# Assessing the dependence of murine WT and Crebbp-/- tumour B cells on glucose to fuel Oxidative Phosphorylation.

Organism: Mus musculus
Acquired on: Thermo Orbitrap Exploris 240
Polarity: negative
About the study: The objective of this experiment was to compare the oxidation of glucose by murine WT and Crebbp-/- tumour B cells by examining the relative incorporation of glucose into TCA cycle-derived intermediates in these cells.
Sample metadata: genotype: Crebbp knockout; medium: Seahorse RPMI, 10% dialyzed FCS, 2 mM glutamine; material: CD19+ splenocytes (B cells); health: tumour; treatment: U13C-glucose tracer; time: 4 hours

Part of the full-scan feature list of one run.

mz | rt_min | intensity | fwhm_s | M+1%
188.056 | 8.16 | 1.1e5 | 11 | -
360.144 | 8.16 | 4.6e4 | 11 | -
418.069 | 8.16 | 4.5e4 | 6 | -
549.154 | 8.16 | 4.4e4 | 8 | -
737.257 | 8.16 | 4.2e4 | 9 | -
501.084 | 8.16 | 4.0e4 | 6 | -
129.019 | 8.18 | 5.8e5 | 86 | -
183.971 | 8.18 | 2.2e5 | 10 | -
84.009 | 8.18 | 1.7e5 | 632 | -
145.014 | 8.18 | 8.4e4 | 18 | -
130.042 | 8.18 | 7.5e4 | 7 | -
106.042 | 8.18 | 7.5e4 | 5 | -
475.099 | 8.18 | 6.6e4 | 8 | -
201.981 | 8.18 | 5.5e4 | 10 | -
476.115 | 8.18 | 5.4e4 | 10 | 51
146.070 | 8.18 | 4.8e4 | 9 | -
590.203 | 8.18 | 4.8e4 | 12 | -
814.172 | 8.18 | 4.1e4 | 8 | -
711.169 | 8.18 | 4.0e4 | 8 | -
338.073 | 8.18 | 4.0e4 | 11 | -
354.031 | 8.18 | 3.9e4 | 8 | -
331.046 | 8.20 | 4.3e5 | 10 | 18
139.007 | 8.20 | 2.9e5 | 30 | -
175.025 | 8.20 | 1.9e5 | 9 | -
188.963 | 8.20 | 1.8e5 | 8 | -
331.055 | 8.20 | 1.8e5 | 9 | 21
147.043 | 8.20 | 1.4e5 | 9 | -
106.042 | 8.20 | 6.4e4 | 6 | -
440.051 | 8.20 | 6.1e4 | 7 | -
443.038 | 8.20 | 5.5e4 | 5 | -
461.160 | 8.20 | 5.0e4 | 14 | -
297.153 | 8.20 | 4.7e4 | 20 | -
110.985 | 8.21 | 4.8e5 | 10 | -
526.169 | 8.21 | 4.0e5 | 10 | 33
293.099 | 8.21 | 3.0e5 | 8 | 20
280.020 | 8.21 | 2.6e5 | 7 | 11
318.091 | 8.21 | 1.9e5 | 9 | 24
76.031 | 8.21 | 1.8e5 | 7 | -
322.073 | 8.21 | 1.6e5 | 8 | -
484.116 | 8.21 | 1.4e5 | 8 | 31
202.003 | 8.21 | 1.4e5 | 16 | -
343.995 | 8.21 | 1.3e5 | 8 | -
105.039 | 8.21 | 1.3e5 | 8 | -
258.038 | 8.21 | 1.3e5 | 7 | -
568.222 | 8.21 | 1.3e5 | 11 | 25
129.039 | 8.21 | 1.2e5 | 9 | -
165.058 | 8.21 | 1.2e5 | 16 | -
266.940 | 8.21 | 1.1e5 | 9 | -
100.040 | 8.21 | 1.0e5 | 135 | -
107.045 | 8.21 | 9.5e4 | 8 | -
359.045 | 8.21 | 8.8e4 | 11 | -
506.098 | 8.21 | 8.3e4 | 9 | 42
317.057 | 8.21 | 7.3e4 | 7 | -
491.108 | 8.21 | 7.1e4 | 9 | -
484.103 | 8.21 | 6.2e4 | 7 | -
265.148 | 8.21 | 5.2e4 | 16 | -
249.023 | 8.21 | 4.4e4 | 7 | -
149.056 | 8.23 | 8.0e5 | 5 | 11
337.063 | 8.23 | 6.2e5 | 9 | 29
261.073 | 8.23 | 4.5e5 | 8 | 12
245.971 | 8.23 | 2.5e5 | 9 | -
214.049 | 8.23 | 2.1e5 | 6 | -
548.151 | 8.23 | 1.4e5 | 10 | -
500.081 | 8.23 | 1.4e5 | 8 | -
478.099 | 8.23 | 1.3e5 | 8 | 36
250.020 | 8.23 | 1.3e5 | 10 | -
353.028 | 8.23 | 1.2e5 | 12 | -
327.997 | 8.23 | 1.2e5 | 10 | -
337.050 | 8.23 | 9.9e4 | 10 | -
243.062 | 8.23 | 8.6e4 | 8 | -
204.051 | 8.23 | 7.7e4 | 9 | -
449.055 | 8.23 | 6.9e4 | 6 | -
266.005 | 8.23 | 6.5e4 | 10 | -
372.971 | 8.23 | 4.2e4 | 11 | -
244.023 | 8.23 | 4.1e4 | 7 | -
136.991 | 8.24 | 8.3e4 | 24 | -
353.037 | 8.24 | 7.1e4 | 8 | -
247.094 | 8.24 | 6.1e4 | 7 | -
526.156 | 8.24 | 5.3e4 | 8 | -
326.125 | 8.24 | 5.0e4 | 25 | -
168.028 | 8.26 | 7.0e5 | 15 | -
191.020 | 8.26 | 6.2e5 | 12 | -
476.165 | 8.26 | 1.3e5 | 7 | 31
252.018 | 8.26 | 6.6e4 | 6 | -
189.040 | 8.26 | 6.6e4 | 23 | -
542.133 | 8.26 | 3.8e4 | 11 | -
441.104 | 8.26 | 3.7e4 | 4 | -
498.147 | 8.27 | 2.2e5 | 6 | 29
267.072 | 8.27 | 1.4e5 | 7 | -
307.115 | 8.27 | 9.9e4 | 7 | -
709.236 | 8.27 | 7.9e4 | 5 | -
667.183 | 8.27 | 7.2e4 | 4 | -
687.253 | 8.27 | 6.4e4 | 4 | -
498.135 | 8.27 | 3.8e4 | 4 | -
329.112 | 8.29 | 6.1e5 | 7 | 15
165.058 | 8.29 | 1.0e5 | 6 | -
304.115 | 8.29 | 7.4e4 | 7 | -
191.056 | 8.29 | 6.4e4 | 23 | -
407.089 | 8.29 | 6.3e4 | 7 | -
520.129 | 8.29 | 5.7e4 | 7 | -
76.988 | 8.29 | 5.6e4 | 8 | -
78.959 | 8.30 | 6.2e5 | 10 | -
659.231 | 8.30 | 1.5e5 | 6 | 29
540.200 | 8.30 | 1.5e5 | 7 | 20
489.143 | 8.30 | 9.9e4 | 12 | -
681.213 | 8.30 | 9.6e4 | 5 | -
562.182 | 8.30 | 6.9e4 | 5 | -
373.076 | 8.30 | 5.5e4 | 4 | -
367.059 | 8.30 | 4.8e4 | 5 | -
282.995 | 8.30 | 4.4e4 | 144 | -
351.094 | 8.32 | 3.2e5 | 6 | 17
534.160 | 8.32 | 1.8e5 | 6 | -
723.266 | 8.32 | 8.9e4 | 6 | -
512.178 | 8.32 | 4.4e4 | 6 | -
695.244 | 8.33 | 1.7e5 | 6 | 30
180.952 | 8.33 | 8.2e4 | 7 | -
717.227 | 8.33 | 5.9e4 | 5 | -
878.310 | 8.33 | 5.3e4 | 4 | -
174.947 | 8.33 | 5.3e4 | 7 | -
556.142 | 8.33 | 4.0e4 | 4 | -
590.155 | 8.33 | 3.9e4 | 4 | -
280.036 | 8.35 | 5.0e5 | 6 | 7
548.191 | 8.35 | 4.5e5 | 5 | 14
427.125 | 8.35 | 4.4e5 | 6 | 11
349.120 | 8.35 | 3.3e5 | 7 | -
449.107 | 8.35 | 2.6e5 | 6 | -
122.985 | 8.35 | 2.4e5 | 7 | -
461.113 | 8.35 | 1.6e5 | 6 | -
576.213 | 8.35 | 1.5e5 | 6 | -
152.012 | 8.35 | 1.4e5 | 8 | -
168.043 | 8.35 | 1.4e5 | 9 | -
644.179 | 8.35 | 9.3e4 | 6 | -
731.257 | 8.35 | 8.7e4 | 6 | -
632.173 | 8.35 | 7.1e4 | 5 | -
570.173 | 8.35 | 5.2e4 | 5 | -
238.016 | 8.35 | 5.1e4 | 7 | -
443.102 | 8.35 | 4.7e4 | 5 | -
759.279 | 8.35 | 4.7e4 | 5 | -
136.962 | 8.35 | 4.2e4 | 6 | -
322.036 | 8.35 | 4.0e4 | 6 | -
365.125 | 8.36 | 1.5e5 | 6 | -
95.962 | 8.36 | 1.5e5 | 7 | -
645.216 | 8.36 | 8.4e4 | 6 | 47
98.974 | 8.36 | 4.1e4 | 7 | -
242.080 | 8.36 | 3.9e4 | 8 | -
228.064 | 8.36 | 3.9e4 | 7 | -
828.282 | 8.36 | 3.8e4 | 5 | -
681.228 | 8.38 | 2.0e5 | 5 | 29
301.065 | 8.38 | 1.2e5 | 18 | -
864.295 | 8.38 | 6.4e4 | 4 | -
703.211 | 8.38 | 5.9e4 | 5 | -
423.030 | 8.38 | 5.4e4 | 14 | -
218.036 | 8.38 | 4.7e4 | 7 | -
667.198 | 8.38 | 4.4e4 | 5 | -
520.144 | 8.40 | 2.0e5 | 5 | 18
709.250 | 8.40 | 9.8e4 | 7 | 31
462.149 | 8.40 | 3.9e4 | 5 | -
337.078 | 8.41 | 3.0e5 | 16 | 15
814.266 | 8.41 | 1.6e5 | 6 | 40
836.248 | 8.41 | 5.3e4 | 5 | -
576.140 | 8.41 | 4.1e4 | 6 | -
353.043 | 8.41 | 3.7e4 | 13 | -
631.200 | 8.43 | 5.0e5 | 6 | 33
114.020 | 8.43 | 2.2e5 | 18 | -
653.182 | 8.43 | 1.8e5 | 6 | 31
393.074 | 8.43 | 1.1e5 | 10 | -
842.288 | 8.43 | 6.8e4 | 7 | -
486.080 | 8.43 | 6.0e4 | 9 | -
448.134 | 8.44 | 3.9e5 | 6 | 23
526.184 | 8.44 | 1.6e5 | 10 | 40
133.027 | 8.44 | 1.2e5 | 11 | -
786.221 | 8.44 | 7.6e4 | 6 | 64
764.237 | 8.44 | 7.5e4 | 6 | 36
634.210 | 8.44 | 7.4e4 | 6 | -
470.103 | 8.44 | 6.7e4 | 9 | -
492.098 | 8.44 | 5.6e4 | 13 | -
808.202 | 8.44 | 5.4e4 | 6 | -
300.026 | 8.44 | 4.8e4 | 144 | -
318.106 | 8.44 | 4.3e4 | 7 | -
470.116 | 8.46 | 2.6e5 | 7 | 23
659.222 | 8.46 | 1.3e5 | 7 | 28
265.068 | 8.46 | 1.1e5 | 7 | 16
619.118 | 8.46 | 8.7e4 | 7 | 46
603.153 | 8.46 | 5.3e4 | 6 | 61
420.075 | 8.46 | 4.9e4 | 6 | -
115.004 | 8.47 | 5.7e5 | 26 | 9
290.060 | 8.47 | 2.3e5 | 7 | 24
442.069 | 8.47 | 1.6e5 | 6 | 31
436.052 | 8.47 | 1.6e5 | 6 | 25
681.204 | 8.47 | 1.4e5 | 7 | 34
498.137 | 8.47 | 1.3e5 | 8 | 26
303.024 | 8.47 | 1.2e5 | 7 | 24
303.015 | 8.47 | 1.2e5 | 9 | 22
625.136 | 8.47 | 1.1e5 | 7 | 35
346.128 | 8.47 | 4.7e4 | 10 | -
289.026 | 8.47 | 4.4e4 | 6 | -
451.144 | 8.47 | 4.1e4 | 6 | -
343.118 | 8.49 | 7.9e5 | 10 | 16
458.034 | 8.49 | 6.0e4 | 6 | -
461.096 | 8.49 | 3.7e4 | 7 | -
